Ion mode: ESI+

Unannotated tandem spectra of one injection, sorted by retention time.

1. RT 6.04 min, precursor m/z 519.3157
87.042:2 89.060:14 133.087:10 177.113:6 196.082:2 218.101:3 227.172:3 227.201:45 228.204:5 232.125:2 301.199:3 309.196:3 508.815:4 516.304:8 516.807:4 517.308:5 517.371:18 519.315:100

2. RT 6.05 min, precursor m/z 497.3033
89.060:6 131.084:7 133.087:13 177.112:9 184.073:2 221.138:5 227.200:36 228.205:9 282.281:10 283.284:2 326.307:5 343.332:7 455.395:4 481.373:3 494.298:4 494.795:7 495.286:6 497.302:100

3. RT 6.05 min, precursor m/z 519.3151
89.059:9 111.077:3 133.087:13 144.072:3 177.113:10 208.060:3 227.128:3 227.202:47 228.207:9 333.186:5 371.221:3 428.767:3 481.359:3 501.298:3 516.309:3 516.359:6 517.371:24 519.315:100

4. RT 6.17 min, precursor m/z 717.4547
85.103:3 87.045:3 89.061:5 99.115:3 117.092:5 133.087:13 177.113:6 199.127:4 221.139:3 243.152:3 265.170:3 706.455:4 706.960:3 714.434:3 714.971:31 715.391:3 715.475:29 717.451:100

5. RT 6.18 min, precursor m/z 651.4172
85.101:2 89.061:11 124.081:2 133.086:8 155.099:4 177.112:7 199.125:4 221.139:5 243.152:3 265.167:3 309.188:2 640.424:3 640.924:2 648.402:6 648.933:15 649.324:2 649.443:33 651.412:100

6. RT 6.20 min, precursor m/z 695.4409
85.102:2 87.047:3 89.060:6 117.094:2 133.085:9 177.112:7 199.124:2 221.141:6 243.150:2 254.144:2 265.162:2 298.165:2 684.456:2 684.951:5 692.434:7 692.960:23 693.470:38 695.437:100

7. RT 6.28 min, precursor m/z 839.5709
371.321:1 393.307:1 835.499:1 835.559:1 835.616:2 836.501:1 836.590:1 837.551:6 839.569:100

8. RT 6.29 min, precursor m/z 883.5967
371.328:1 393.312:1 509.248:1 862.624:1 879.646:3 880.651:2 881.579:3 883.595:100

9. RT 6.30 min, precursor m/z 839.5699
89.060:1 133.085:1 371.324:2 393.317:1 835.621:3 836.623:1 837.477:1 837.552:2 839.570:100

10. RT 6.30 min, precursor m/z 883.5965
89.060:1 393.309:1 879.647:2 880.644:2 881.576:2 883.596:100

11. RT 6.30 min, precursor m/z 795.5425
133.085:1 177.110:1 393.309:1 607.891:1 779.538:1 791.597:2 792.522:1 792.603:1 793.428:1 793.527:5 795.543:100

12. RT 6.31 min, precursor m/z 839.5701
133.085:1 835.618:3 836.487:1 836.627:2 837.556:2 837.634:1 839.570:100

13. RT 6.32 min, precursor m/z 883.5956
89.061:1 133.086:1 879.645:4 880.651:1 881.590:1 883.595:100

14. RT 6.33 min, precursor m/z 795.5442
791.589:2 792.599:1 793.527:2 793.612:1 795.543:100

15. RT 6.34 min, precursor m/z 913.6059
133.086:1 282.281:1 909.605:1 909.657:3 910.656:1 911.542:1 913.606:100

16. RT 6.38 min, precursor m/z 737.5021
734.555:1 737.502:100

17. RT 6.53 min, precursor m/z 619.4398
540.006:1 619.440:100

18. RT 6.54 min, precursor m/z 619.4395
540.004:1 619.440:100

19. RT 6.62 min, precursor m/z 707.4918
707.492:100

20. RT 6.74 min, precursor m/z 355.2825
309.323:1 310.326:1 324.323:1 353.353:32 355.282:100

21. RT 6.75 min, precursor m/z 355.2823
309.328:1 353.353:23 355.282:100

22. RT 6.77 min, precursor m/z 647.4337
139.109:3 145.080:2 149.135:3 173.097:4 258.247:3 267.166:3 283.264:3 318.204:3 336.662:3 439.326:3 608.432:3 618.969:3 637.896:4 643.908:3 645.058:3 645.408:4 645.447:4 647.429:100

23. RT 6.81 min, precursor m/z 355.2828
224.990:1 309.329:1 310.333:1 324.323:1 353.353:14 355.281:100

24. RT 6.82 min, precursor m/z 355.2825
324.332:1 353.267:1 353.354:10 355.283:100

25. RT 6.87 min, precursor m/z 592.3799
89.061:9 133.086:5 177.116:2 221.139:2 232.129:2 243.151:2 281.296:4 298.167:2 333.186:2 411.358:3 581.387:4 582.414:3 589.424:48 589.898:12 590.405:22 590.419:19 590.517:2 592.378:100

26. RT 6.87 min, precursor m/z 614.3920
89.062:14 133.094:6 177.116:4 189.128:5 227.180:4 249.176:4 254.146:4 265.160:6 396.357:8 427.296:5 593.414:4 603.905:5 611.384:12 611.440:5 611.916:8 612.418:8 612.477:6 614.391:100

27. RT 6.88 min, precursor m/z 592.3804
85.102:3 89.061:7 133.085:3 281.300:4 282.278:3 308.233:6 317.187:3 411.362:11 574.530:4 581.394:6 581.904:4 588.124:3 589.427:99 589.859:5 589.904:5 590.437:40 590.522:9 592.379:100

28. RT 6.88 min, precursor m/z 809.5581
117.084:1 143.109:1 177.115:1 184.074:2 277.221:1 291.156:1 349.277:1 355.291:1 369.306:1 687.499:1 689.129:1 805.533:1 806.473:1 806.523:2 806.590:2 807.455:3 807.550:1 809.560:100

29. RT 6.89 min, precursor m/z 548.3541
85.102:2 89.060:4 97.103:1 133.085:3 166.088:2 177.111:2 188.102:2 232.130:4 254.146:1 276.163:1 439.254:1 537.365:3 537.859:2 538.373:1 545.400:21 545.870:3 546.380:12 548.354:100

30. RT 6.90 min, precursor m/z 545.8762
89.061:100 102.068:30 133.085:68 144.079:24 177.110:26 210.115:23 221.139:21 227.124:39 254.133:23 276.153:22 308.228:28 439.249:22 466.344:20 525.380:41 537.363:74 537.862:51 543.365:40 544.368:32

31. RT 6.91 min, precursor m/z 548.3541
89.058:2 133.085:4 166.092:4 177.112:4 199.123:2 210.121:3 232.133:3 254.143:2 356.287:2 377.217:2 537.367:3 537.867:4 545.368:34 545.403:43 545.860:4 545.891:4 546.383:18 548.355:100

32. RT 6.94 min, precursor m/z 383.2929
83.084:2 95.087:7 97.101:3 111.117:2 115.084:2 128.034:19 145.061:100 146.067:6 239.236:3 310.317:2 381.346:4 381.378:3 383.292:55

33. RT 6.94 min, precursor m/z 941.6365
133.087:1 937.685:3 938.686:1 939.690:1 941.638:100

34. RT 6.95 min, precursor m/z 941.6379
89.061:1 133.086:1 177.112:1 465.348:1 937.691:3 938.692:1 939.603:1 939.687:1 941.637:100

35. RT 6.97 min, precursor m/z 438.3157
80.054:19 85.102:26 89.059:72 124.080:34 133.085:100 146.095:25 155.098:40 157.093:13 166.090:21 177.112:73 199.125:28 221.140:25 265.166:14 427.297:17 435.279:23 435.786:62 436.287:28 436.784:13

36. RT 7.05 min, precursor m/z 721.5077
718.553:1 721.507:100

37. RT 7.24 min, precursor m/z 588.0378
80.056:3 89.060:11 124.079:4 133.084:9 144.078:7 146.094:3 166.090:8 177.112:11 188.104:5 210.116:4 221.137:3 232.130:4 254.141:3 580.706:5 581.044:4 586.028:4 586.375:10 588.032:100

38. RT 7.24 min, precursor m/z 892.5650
89.059:3 133.085:3 177.109:2 184.074:1 283.261:14 284.267:2 418.340:1 421.238:1 425.359:1 446.329:1 639.360:3 860.062:1 881.574:1 888.609:1 889.564:2 890.084:14 890.588:20 892.563:100

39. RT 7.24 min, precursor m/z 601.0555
89.061:82 133.085:77 144.076:45 166.091:45 177.113:57 188.104:58 210.116:59 232.132:25 254.142:41 276.153:33 344.253:27 354.901:31 366.267:26 595.381:53 595.719:50 598.486:34 599.396:29 601.054:100

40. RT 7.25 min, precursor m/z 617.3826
133.087:9 177.112:9 245.937:9 247.932:11 267.942:11 269.934:14 351.963:9 393.971:16 413.976:12 415.975:10 455.986:14 475.992:17 477.988:14 540.011:28 558.017:16 615.431:11 615.722:14 617.383:100

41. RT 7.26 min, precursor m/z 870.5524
89.061:3 102.068:1 133.085:1 177.114:2 283.263:9 377.211:1 424.355:2 446.337:13 447.336:3 448.350:1 837.535:2 838.037:1 866.586:2 867.494:1 867.567:3 868.074:15 868.573:12 870.552:100

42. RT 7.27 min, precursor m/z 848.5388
89.059:2 133.086:3 144.073:1 158.095:1 177.113:3 188.104:1 283.263:11 284.263:3 424.356:2 425.350:1 446.333:1 815.547:1 837.535:1 845.529:2 845.584:1 846.062:14 846.564:14 848.538:100

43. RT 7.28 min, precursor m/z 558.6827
89.059:6 99.119:2 133.086:7 144.077:2 166.091:2 177.114:3 188.104:4 210.117:3 232.131:2 235.793:2 309.278:2 377.218:2 551.354:2 551.686:2 555.387:2 556.674:6 557.020:5 558.681:100

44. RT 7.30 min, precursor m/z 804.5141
87.044:1 89.061:2 133.085:2 166.090:1 177.111:2 188.103:1 221.140:2 243.152:1 283.263:6 284.265:1 313.312:1 357.334:1 793.525:1 794.030:1 801.510:1 802.036:19 802.537:17 804.513:100

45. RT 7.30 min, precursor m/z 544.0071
89.061:6 133.085:8 144.078:5 155.099:2 166.091:4 177.114:3 188.104:4 210.116:3 232.128:3 366.269:2 536.686:3 540.856:4 541.354:2 541.405:2 542.002:5 542.347:4 542.410:2 544.007:100

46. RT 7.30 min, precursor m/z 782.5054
89.061:3 117.091:1 133.085:4 177.111:3 199.128:1 221.140:2 243.151:2 265.163:1 283.264:6 284.268:1 313.309:1 771.506:1 772.009:1 779.500:3 779.548:3 780.021:13 780.524:12 782.499:100

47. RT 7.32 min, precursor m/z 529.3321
89.061:7 133.084:7 134.089:2 144.077:2 166.090:5 177.109:3 188.100:3 210.116:3 221.126:2 254.142:2 276.156:2 309.275:3 509.384:2 522.338:2 527.324:5 527.390:3 527.659:4 529.332:100

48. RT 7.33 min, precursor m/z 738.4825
89.060:3 133.086:5 144.078:1 177.113:4 199.125:1 221.138:2 243.150:1 265.162:2 283.263:3 309.194:1 313.310:1 727.479:2 727.978:1 735.466:2 735.522:4 735.997:13 736.497:12 738.473:100

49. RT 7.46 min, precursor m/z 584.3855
89.060:5 133.085:5 155.100:1 166.090:1 177.112:4 199.126:1 210.115:1 221.138:2 232.131:1 254.142:1 461.266:1 461.766:1 573.392:3 573.893:2 574.397:1 581.904:5 582.406:5 584.382:100

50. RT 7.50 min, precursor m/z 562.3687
89.059:3 133.085:2 166.092:1 177.112:1 188.106:1 210.117:1 232.129:2 254.142:1 276.153:1 439.255:2 439.754:1 551.375:3 551.878:2 559.364:1 559.414:1 559.891:3 560.389:3 562.369:100

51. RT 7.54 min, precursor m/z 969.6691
133.085:1 965.717:2 966.710:1 967.716:1 969.669:100

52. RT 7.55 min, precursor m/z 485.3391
89.060:36 133.086:19 144.076:14 155.099:8 166.089:25 177.115:11 188.105:21 210.117:14 221.137:11 225.259:7 232.134:15 333.190:7 373.713:7 377.213:11 421.243:11 481.259:9 482.352:100 483.363:60

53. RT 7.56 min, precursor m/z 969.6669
89.060:1 523.363:1 965.729:3 966.716:1 967.648:1 969.668:100

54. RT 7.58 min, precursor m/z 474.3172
89.063:3 97.102:2 121.101:1 131.072:1 133.085:3 144.077:1 177.112:2 188.106:1 232.139:2 282.283:1 309.277:2 351.203:1 457.376:1 463.325:2 471.309:1 471.358:2 472.370:2 474.316:100

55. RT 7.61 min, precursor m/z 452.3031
89.061:5 99.095:2 144.072:3 153.091:2 155.097:2 166.088:2 172.108:2 199.146:2 206.167:2 310.249:3 348.138:2 353.225:2 415.354:2 435.338:2 437.341:2 449.324:2 450.310:2 452.303:100

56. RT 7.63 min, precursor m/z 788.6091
85.100:3 89.060:11 111.115:3 117.088:4 133.085:14 177.111:8 184.072:5 221.139:3 486.294:2 727.553:7 771.589:8 772.587:4 784.483:2 785.529:6 785.605:3 786.499:2 786.848:4 788.608:100

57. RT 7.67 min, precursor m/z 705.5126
702.563:1 705.513:100

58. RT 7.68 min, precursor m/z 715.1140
80.054:3 87.043:2 89.060:4 117.091:2 133.084:4 166.091:3 177.113:3 265.157:3 298.172:3 323.847:3 377.210:2 623.381:3 707.783:4 711.436:3 712.484:4 713.126:13 713.460:22 715.114:100

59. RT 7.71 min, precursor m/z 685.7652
89.060:6 133.085:6 144.079:2 166.093:2 177.111:5 188.105:2 210.116:2 314.239:2 377.221:2 469.345:1 676.443:2 678.449:2 678.767:2 683.453:2 683.529:3 683.777:17 684.112:23 685.763:100

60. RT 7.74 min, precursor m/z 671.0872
89.060:7 133.080:4 144.077:3 166.090:3 188.102:3 233.127:2 353.179:2 481.355:2 656.421:3 663.429:2 663.752:2 664.087:2 667.482:2 668.749:2 669.100:12 669.434:18 669.544:3 671.086:100
